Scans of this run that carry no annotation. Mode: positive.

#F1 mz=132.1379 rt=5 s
        mass         Int.
-------------------------
     58.0649           13
     72.0831            5
     73.0394            3
     73.0871            3
     74.0598            4
     86.0564            2
     86.0938          100
     90.0882            5
    100.1074            3
    114.1223            9
    115.0823            9
    115.1317            7

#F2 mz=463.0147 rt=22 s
        mass         Int.
-------------------------
    135.0031           41
    217.0054            6
    217.0819           22
    217.1033            4
    299.0066          100
    299.0406            7
    299.0818           10
    299.1266           13
    314.9854            4
    320.9370            4
    349.1295            4
    381.0055            4
    381.0712            9
    381.0881           12
    381.1377            9
    381.1950            7
    402.9382            6
    463.0149           51

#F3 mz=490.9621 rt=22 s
        mass         Int.
-------------------------
    104.9915            5
    186.9969           16
    213.1220           12
    244.9561           31
    245.1140           13
    268.9908           36
    269.0191            5
    326.9542           15
    330.9373            6
    393.2168            6
    408.9645           38
    409.1540           15
    412.9391           16
    430.9289            7
    431.1326            9
    456.2295           14
    474.2985            9
    490.9686          100

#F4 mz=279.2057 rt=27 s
        mass         Int.
-------------------------
     54.9892            3
     88.1124            3
     98.9761          100
    123.1175            4
    149.0222           24
    158.9960           39
    159.0326           58
    201.0462           22
    205.0852            3
    206.1177           19
    219.0177            8
    219.0523           21
    219.0907           16
    279.2070           44

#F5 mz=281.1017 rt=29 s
        mass         Int.
-------------------------
     91.0557           32
     98.9816           52
    100.9747           41
    119.0554           32
    123.1171           37
    127.0852           17
    135.0766           14
    141.0549           12
    158.9931           12
    160.9953           40
    161.0289           12
    198.1572           34
    208.1330          100
    221.0605           11
    239.1878           42
    263.0871           24
    263.1613           16
    281.1022           69

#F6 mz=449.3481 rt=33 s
        mass         Int.
-------------------------
     74.0991           13
    293.1876            1
    302.1812            1
    376.2574           13
    449.3483          100

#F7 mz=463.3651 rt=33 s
        mass         Int.
-------------------------
     88.1136           67
    376.2591           14
    463.3623          100

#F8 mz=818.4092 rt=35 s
        mass         Int.
-------------------------
    119.0862           11
    135.0813            3
    281.1396            5
    387.1797           26
    397.1974            2
    404.2074           15
    415.2109          100
    432.2370           55
    818.4097           37

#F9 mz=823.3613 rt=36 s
        mass         Int.
-------------------------
    409.1621           32
    437.1927          100
    823.3596           32

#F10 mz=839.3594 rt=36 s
        mass         Int.
-------------------------
     88.1135            3
    425.1372            5
    453.1654           16
    463.3629           89
    464.3661          100

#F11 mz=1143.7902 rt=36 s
        mass         Int.
-------------------------
    376.2587           63
    393.2857          100
    751.5087           31
    768.5351           84
   1143.7860           27

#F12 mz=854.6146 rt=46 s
        mass         Int.
-------------------------
     88.1130            4
    463.3660          100
    479.3556           62
    854.6079           33

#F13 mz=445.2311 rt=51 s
        mass         Int.
-------------------------
     59.0632           15
     88.1136            2
    102.1293            6
    202.9625            2
    220.9660            2
    236.9372            2
    265.2665            2
    297.0018            2
    315.1806            5
    333.0985            5
    385.0076            2
    385.1942            7
    400.9505            4
    427.3247            2
    428.2878            3
    428.3123            6
    428.3888            2
    445.2314          100

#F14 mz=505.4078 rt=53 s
        mass         Int.
-------------------------
     59.0631            1
     88.1138           15
     89.0586            1
    105.0730            1
    177.1085            1
    240.1533            1
    408.3417           11
    425.3608            9
    425.3795            4
    470.3447            2
    487.2841            4
    488.2361            2
    488.2613            1
    505.4081          100

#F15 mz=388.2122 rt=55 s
        mass         Int.
-------------------------
     88.1139            5
    100.1133            6
    101.0600            4
    129.0541           20
    133.0843            8
    147.0646            9
    223.0890            4
    230.2434            8
    241.1806            3
    259.1938            8
    289.2519           20
    297.1741            5
    328.2227           12
    328.2713            9
    347.1532            7
    371.2261           32
    371.3167           63
    388.2092          100

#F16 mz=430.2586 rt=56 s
        mass         Int.
-------------------------
     88.1135           89
    100.1165            4
    102.1297            4
    230.2501            3
    307.8585            2
    372.3033            5
    384.3382            4
    430.2584          100

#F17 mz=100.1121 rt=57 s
        mass         Int.
-------------------------
     53.0416            3
     55.0579          100
     83.0881           81
    100.1147           93

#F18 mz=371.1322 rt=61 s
        mass         Int.
-------------------------
     59.0629           40
     85.0303           19
     86.0400            5
     88.1130           10
    100.1116            2
    111.0465            6
    147.0616            4
    268.2616          100
    268.9082            4
    293.1683            3
    310.9855            6

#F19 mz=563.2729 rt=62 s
        mass         Int.
-------------------------
     59.0636           11
     88.1143            2
    102.1348            1
    371.1673            1
    457.2143            9
    458.2042           15
    501.1178            5
    503.1609            3
    533.2454            4
    546.3851            1
    561.5462            4
    563.2767          100

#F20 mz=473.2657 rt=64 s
        mass         Int.
-------------------------
     59.0628           13
     59.0765            6
    352.8831            4
    400.2303           34
    473.2604          100

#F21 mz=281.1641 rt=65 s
        mass         Int.
-------------------------
     57.0718            5
     84.0819            3
     93.0358            4
    121.0287            8
    122.0297            4
    149.0231           53
    150.0264           77
    151.0279          100
    160.9972            3
    169.0339            4
    203.0513            3
    205.0809            5
    206.0917            9
    207.0907           12
    225.1012            7
    239.1368            8
    263.2401            9
    281.1658           45

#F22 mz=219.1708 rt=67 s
        mass         Int.
-------------------------
     54.9880            6
     71.9539            3
     98.9762          100
    121.1031            3
    149.0950            6
    158.9971           13
    159.0330           30
    189.1256            8
    203.1451           10

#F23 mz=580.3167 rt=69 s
        mass         Int.
-------------------------
     88.1138           16
    184.0729            1
    233.0599            1
    240.2345            1
    301.1411           19
    302.1426           19
    308.1064            1
    451.3184            2
    519.1890            7
    520.3091            1
    563.4141            1
    580.3154          100

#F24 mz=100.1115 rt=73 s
        mass         Int.
-------------------------
     53.0458            2
     55.0576          100
     58.0712            2
     83.0879           79
    100.1142           82

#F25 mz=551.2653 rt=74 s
        mass         Int.
-------------------------
     59.0623           15
    119.0773            1
    119.0882            3
    120.0909            3
    222.0835            1
    265.1024            2
    265.1189            1
    400.1781            7
    413.1284            6
    413.3264            7
    413.3393            4
    430.1711           28
    491.2317           10
    534.2516           40
    551.2665          100

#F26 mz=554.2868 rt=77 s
        mass         Int.
-------------------------
     91.0519            2
    339.2928            4
    411.9614            3
    413.2669           86
    445.3051            5
    554.2851          100

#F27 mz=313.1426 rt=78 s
        mass         Int.
-------------------------
     88.1195            4
     91.0550           99
     98.9766            3
    121.0222            2
    121.0333            6
    149.0237          100
    183.1022            3
    184.1043            6
    205.0842           41
    212.1374            7
    216.9279            6
    223.1227            3
    252.9182            3
    255.1836            3
    295.2023            5
    296.1895            4
    296.2284            7
    313.1426           64

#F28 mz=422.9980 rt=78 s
        mass         Int.
-------------------------
     88.0745           27
    258.9980           69
    303.0128          100
    316.8810           26
    406.2467           58

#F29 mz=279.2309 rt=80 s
        mass         Int.
-------------------------
     88.1137            8
     98.9761          100
    116.9832            3
    121.0316            3
    149.0235           98
    158.9969           56
    159.0325           70
    171.0306            2
    173.0519            4
    177.0475            4
    201.0467           36
    205.0867            8
    219.0168            7
    219.0553           14
    219.0891            8
    219.1118            3
    261.2234            3
    279.2306           11

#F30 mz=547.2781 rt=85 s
        mass         Int.
-------------------------
     59.0622            9
     89.0628            3
    133.0860            6
    184.0741           11
    185.0758            4
    247.2096            3
    248.2084            6
    291.2304            5
    292.2369            9
    336.2625            3
    344.1966            4
    403.2455            5
    404.2391           12
    460.2545            3
    529.3447            4
    530.3772           72
    545.6546            3
    547.2812          100

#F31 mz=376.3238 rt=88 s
        mass         Int.
-------------------------
     84.0815            4
     88.1131          100
     98.9836            4
    117.0700            4
    135.1102            5
    157.0849           10
    238.1618            8
    255.9542           13
    256.9677           41
    274.9317           18
    293.1842            7
    302.1852           14
    315.9963            5
    317.1733           22
    318.1823            7
    341.1980            5
    341.2650           35
    359.2769           19

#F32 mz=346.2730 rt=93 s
        mass         Int.
-------------------------
     88.1151            1
     98.9853           19
    105.0719            2
    174.9901           13
    176.9906            3
    189.1600            1
    244.9165            3
    250.9984            7
    252.9999           10
    253.0215            2
    287.2104            2
    310.2798            2
    311.1784            1
    329.0076           33
    329.0837            4
    329.2528            1
    329.2745            2
    346.2743          100

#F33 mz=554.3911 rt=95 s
        mass         Int.
-------------------------
    104.1084            2
    184.0720           13
    478.3299            7
    496.3383          100
    554.3934           13

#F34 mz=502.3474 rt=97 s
        mass         Int.
-------------------------
    104.1066            3
    120.9659            4
    161.0164            3
    164.0083            6
    265.2567            2
    313.2711            3
    319.2836            2
    339.2891           19
    361.2697            5
    399.2440            5
    405.3534            3
    422.3933            2
    443.2711           40
    459.2455           33
    485.3393            2
    485.3600            3
    500.7418            2
    502.3450          100

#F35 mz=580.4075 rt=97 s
        mass         Int.
-------------------------
    184.0730           34
    504.3416            3
    520.2648            2
    522.3535          100
    580.4025           20

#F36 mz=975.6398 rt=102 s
        mass         Int.
-------------------------
    184.0722            3
    478.3274            3
    496.3378          100
    522.3536           17
    975.6363           50

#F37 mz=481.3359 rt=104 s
        mass         Int.
-------------------------
    309.2978            4
    339.2894           13
    340.2928          100
    420.2586            2
    463.3007           17

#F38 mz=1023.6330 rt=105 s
        mass         Int.
-------------------------
    485.2619           10
    522.3592            2
    544.3365          100
   1023.6369           92

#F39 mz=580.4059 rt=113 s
        mass         Int.
-------------------------
    104.1079            2
    184.0727           11
    457.2000            5
    459.2046            3
    504.3418            6
    518.2542            5
    520.2568            4
    522.3535          100
    580.4061           16

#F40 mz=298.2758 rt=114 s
        mass         Int.
-------------------------
     60.0479            4
     88.1146            3
    102.1310            9
    127.0838            4
    152.9286            5
    157.1355            4
    196.9212           16
    197.0960            4
    197.1185            5
    199.1093            4
    239.1485            5
    256.9654           19
    263.2418            6
    280.2650            4
    281.1642            7
    281.2075            7
    281.2422           10
    298.2740          100

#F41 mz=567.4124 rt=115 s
        mass         Int.
-------------------------
     88.1129            5
    240.1024            2
    339.2887           16
    423.3744            2
    462.2957            7
    473.1648            2
    480.3203          100
    482.2464            6
    482.2747            3
    506.3687            2
    507.3572           10
    509.3213            6
    510.3636            3
    567.4066           45

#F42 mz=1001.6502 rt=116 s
        mass         Int.
-------------------------
    184.0737            3
    473.2749            4
    480.3510            3
    502.3231            2
    504.3302            3
    504.3595            3
    510.3510            9
    511.3629            4
    522.3556          100
    532.3387           17
    533.3457            4
    564.3656            2
    940.5267            3
    941.5012            3
    970.8640            4
    970.9893            2
    999.5773            2
   1001.6635           72

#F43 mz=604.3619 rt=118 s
        mass         Int.
-------------------------
     88.1134           16
    104.1092            4
    243.1462            2
    269.3031            3
    482.2668            3
    483.2213           10
    485.2299            5
    500.2507            3
    507.4307           12
    524.4606            5
    527.2634            5
    543.1829            8
    544.2545           16
    544.3113            9
    569.3861            4
    586.3585            2
    587.4254            2
    604.3665          100

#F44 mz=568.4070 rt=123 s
        mass         Int.
-------------------------
    104.1068            3
    184.0728           14
    492.3435            7
    510.3540          100
    568.4063           15

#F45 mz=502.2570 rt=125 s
        mass         Int.
-------------------------
    100.1114            1
    161.9602            3
    176.9587            2
    339.2920            2
    441.2075           74
    443.2566            6
    459.2244            3
    459.2482            6
    485.3387            2
    502.2643          100

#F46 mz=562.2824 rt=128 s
        mass         Int.
-------------------------
    161.9626            4
    441.2056           97
    459.2192            5
    502.2579          100
    562.2788           36

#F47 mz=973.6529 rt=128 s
        mass         Int.
-------------------------
    184.0708            2
    464.3072            3
    492.3372            2
    508.2760            5
    509.2741            3
    509.3721            3
    510.2796            2
    510.3519          100
    943.0459            2
    973.6511           38

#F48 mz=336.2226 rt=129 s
        mass         Int.
-------------------------
    139.0025            3
    150.0271            4
    153.0899            2
    178.0840            3
    220.1247            3
    253.0937            4
    294.1833            3
    295.1941          100
    295.2300            3
    319.2727            3
    319.2866            5
    336.2256           24

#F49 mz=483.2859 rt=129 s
        mass         Int.
-------------------------
    104.1085            2
    118.9204            2
    136.9325            6
    184.0734            3
    192.9572            7
    284.1751            2
    290.9382            2
    292.3003           10
    310.3093           12
    342.3088            5
    410.2127            5
    441.2097           36
    446.2362            7
    446.2978            4
    459.2166           35
    464.3131           12
    466.3736            4
    483.2852          100

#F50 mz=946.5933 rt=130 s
        mass         Int.
-------------------------
    292.3017            6
    310.3106            9
    341.3055            3
    446.3006           11
    459.2118            2
    464.3121          100
    465.3185            4
    625.2598            3
    656.2631            3
    712.5687            4
    843.4637            5
    845.6008            4
    845.6407            3
    861.4781            4
    879.4719            5
    904.5115           25
    922.5206            7
    946.5889           98

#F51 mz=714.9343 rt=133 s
        mass         Int.
-------------------------
    292.2933            3
    310.3102           16
    410.2164           13
    441.2091           17
    446.2842            3
    446.3080           18
    459.1941            6
    459.2166           10
    464.3089          100
    465.3016            5
    465.3285            7
    564.2083           12
    594.4974            2
    613.2134            6
    656.2787            2
    714.9397           45

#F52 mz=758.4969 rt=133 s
        mass         Int.
-------------------------
    441.2057           63
    459.2159            2
    502.2599          100
    758.4989           77

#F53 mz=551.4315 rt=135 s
        mass         Int.
-------------------------
    295.1945          100
    313.2057            3
    464.3121           13
    551.4337           85

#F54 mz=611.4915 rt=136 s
        mass         Int.
-------------------------
    184.0740            4
    295.1930          100
    313.2023            4
    355.2161            5
    524.3734           16
    551.4352           77
    611.4999            4

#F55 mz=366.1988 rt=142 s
        mass         Int.
-------------------------
     88.1126           36
    101.0585            2
    139.0121            4
    201.0458           11
    223.1105           11
    240.0974            2
    279.0932          100
    282.1816            5
    296.9160            3
    306.2358            4
    314.9277            3
    324.1892            4
    349.2770            3
    349.2969           11
    366.2019           22

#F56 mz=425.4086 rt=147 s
        mass         Int.
-------------------------
     59.0686           10
     62.0632            5
     88.1126            9
    100.1145           86
    132.1359            8
    133.0852           27
    239.1502           16
    240.1473           10
    305.2320           72
    305.2485           16
    309.2740           12
    326.2982          100
    337.2163           12
    365.2467           60
    365.2952            4
    408.3376           16
    417.3532            9
    425.4129          100

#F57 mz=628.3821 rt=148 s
        mass         Int.
-------------------------
    122.0591            2
    152.0751            2
    170.0772            1
    188.0905            3
    220.0320            4
    262.0775            1
    276.0602            4
    465.2358            9
    466.3212            3
    487.2779            7
    526.3237            3
    544.3377           62
    546.3549           19
    574.3474            7
    584.4102            2
    592.3564           15
    610.3674           14
    628.3749          100

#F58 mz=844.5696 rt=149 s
        mass         Int.
-------------------------
    184.0738            3
    459.2170            1
    503.2317            1
    503.2478            1
    504.3040            1
    506.2790            1
    524.3698            1
    546.3455            4
    562.3420            1
    659.5918           22
    672.5726            2
    784.4935            1
    841.8705            1
    844.5742          100

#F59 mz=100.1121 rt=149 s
        mass         Int.
-------------------------
     53.0417            5
     54.8917            3
     55.0578          100
     59.0615            2
     83.0879           76
    100.1140           79

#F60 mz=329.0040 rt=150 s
        mass         Int.
-------------------------
     59.0630            2
     80.9731            6
     88.1129            3
     98.9856          100
    102.1307           12
    174.9921           38
    176.9851           22
    176.9915            6
    177.0050            6
    221.1127            6
    242.1467            4
    251.0035           16
    252.9938           16
    253.0058           33
    270.1415            7
    311.1360            8
    311.2693           10
    329.0074           98

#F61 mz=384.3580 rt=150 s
        mass         Int.
-------------------------
     57.0752            3
     59.0626          100
     88.1136           27
    100.1131           12
    102.1276            2
    173.1273            6
    224.1026            7
    227.1278           16
    255.1211           53
    288.9411            6
    297.1887            4
    297.2294           23
    324.2357            8
    366.1956            9
    367.1916            7
    367.2697           13
    367.2876            2
    367.3674            2

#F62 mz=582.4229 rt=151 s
        mass         Int.
-------------------------
    184.0753            9
    459.2117            6
    461.2370            2
    485.2228            6
    506.3657            9
    520.2632           13
    520.2884            4
    522.2687           12
    524.3699          100
    546.2917            5
    565.3773            2

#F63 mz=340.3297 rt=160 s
        mass         Int.
-------------------------
     59.0632          100
     88.1141            7
    102.0904            2
    102.1304            4
    147.0839            3
    211.0949           11
    253.1619            3
    282.2804            6
    305.2835            7
    323.1400            4
    323.1641            5
    323.2504            5
    340.3347           58

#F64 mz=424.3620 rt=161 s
        mass         Int.
-------------------------
     59.0622            4
     85.0279            3
     88.1152            7
     89.0576            5
    109.1030            4
    133.0868           26
    149.0231            9
    151.0950            5
    177.1057            7
    239.1507          100
    239.1724            9
    323.1704            7
    323.2197           36
    325.2786           15
    337.2204            9
    364.3510           23
    407.3160            6
    407.3397           50

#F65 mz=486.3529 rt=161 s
        mass         Int.
-------------------------
     88.1139           31
    100.1146            3
    339.2893            3
    363.9856            1
    366.2632            4
    366.2969            2
    372.2611            1
    380.2085            1
    385.2199            2
    387.1879            3
    399.2602            2
    443.2457           14
    443.2650           14
    451.3375            3
    469.2005            3
    469.3840            2
    486.3516          100

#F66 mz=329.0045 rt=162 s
        mass         Int.
-------------------------
     59.0614            3
     80.9736            6
     88.1108           13
     98.9840          100
    174.9932           46
    176.9873           23
    242.1499           11
    250.9996           31
    252.9947           30
    329.0038           91

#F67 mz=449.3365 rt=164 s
        mass         Int.
-------------------------
     59.0622          100
     89.1160            6
    216.1293            5
    348.1559            6
    391.1961           51

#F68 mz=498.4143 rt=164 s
        mass         Int.
-------------------------
     88.1122            3
    184.0782            2
    198.0529            3
    216.0622            4
    294.3124           13
    294.3260            3
    312.3244            6
    336.3281            3
    337.3163            2
    372.9666            5
    372.9797            2
    379.3679            4
    448.3205            7
    463.1055            3
    466.3282           64
    480.3473            1
    498.4140          100

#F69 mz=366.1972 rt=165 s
        mass         Int.
-------------------------
     88.1132           42
    181.0567            2
    201.0458           18
    223.1078            6
    223.1488            4
    279.0931          100
    279.1230            3
    281.1653            3
    282.1748            3
    282.1836            3
    289.1641            4
    307.1711            2
    314.9250            3
    324.1964            2
    349.2005            5
    349.2611            5
    349.2955           11

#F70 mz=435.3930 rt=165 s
        mass         Int.
-------------------------
     88.1134            5
    123.1161            4
    239.1392            3
    256.9709            2
    290.1932            2
    296.2515            2
    348.1895            3
    352.1812            2
    352.2229            5
    356.9441            2
    359.2170            2
    362.2991           13
    362.3178            5
    375.1252            3
    399.3243            1
    400.3191            4
    417.3138            3
    435.3927          100

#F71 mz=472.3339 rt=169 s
        mass         Int.
-------------------------
     85.0299            2
    132.1380            2
    161.0169            9
    277.2144            2
    315.1776            5
    331.3167            4
    349.3244            3
    411.2807           20
    427.2898            2
    429.2935           72
    429.3696            2
    455.3360            2
    472.3354          100

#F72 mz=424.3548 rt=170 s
        mass         Int.
-------------------------
     59.0657            5
     85.0307            9
     88.1142            8
     89.0602           20
    102.1304            6
    133.0858           14
    195.1237            5
    229.1426            5
    237.1376            5
    239.1486          100
    308.2844            6
    323.2030            6
    323.2208           12
    325.2862            7
    325.2979            6
    337.1850            6
    407.3166           26
    407.3347           28

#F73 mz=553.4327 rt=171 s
        mass         Int.
-------------------------
     88.1139            9
    236.9526            2
    294.3100            8
    312.3265            7
    448.3191           10
    466.3286          100
    493.2932            3
    495.3615           29
    495.3970            3
    510.2432            4
    553.4283           69

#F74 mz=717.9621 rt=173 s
        mass         Int.
-------------------------
    290.9341            3
    294.3175           26
    312.3160            6
    312.3344            6
    443.2133            9
    448.3101           14
    461.2415            7
    466.3244          100
    467.3394            5
    530.3552            4
    566.2384           10
    603.5344            9
    615.2226            6
    615.2479            6
    627.2839            4
    656.3613            3
    658.2841           13
    717.9624           52

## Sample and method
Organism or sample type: Mus musculus
Run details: enos background: +/+; health: control; genotype: db/m; material: sciatic nerve
Project: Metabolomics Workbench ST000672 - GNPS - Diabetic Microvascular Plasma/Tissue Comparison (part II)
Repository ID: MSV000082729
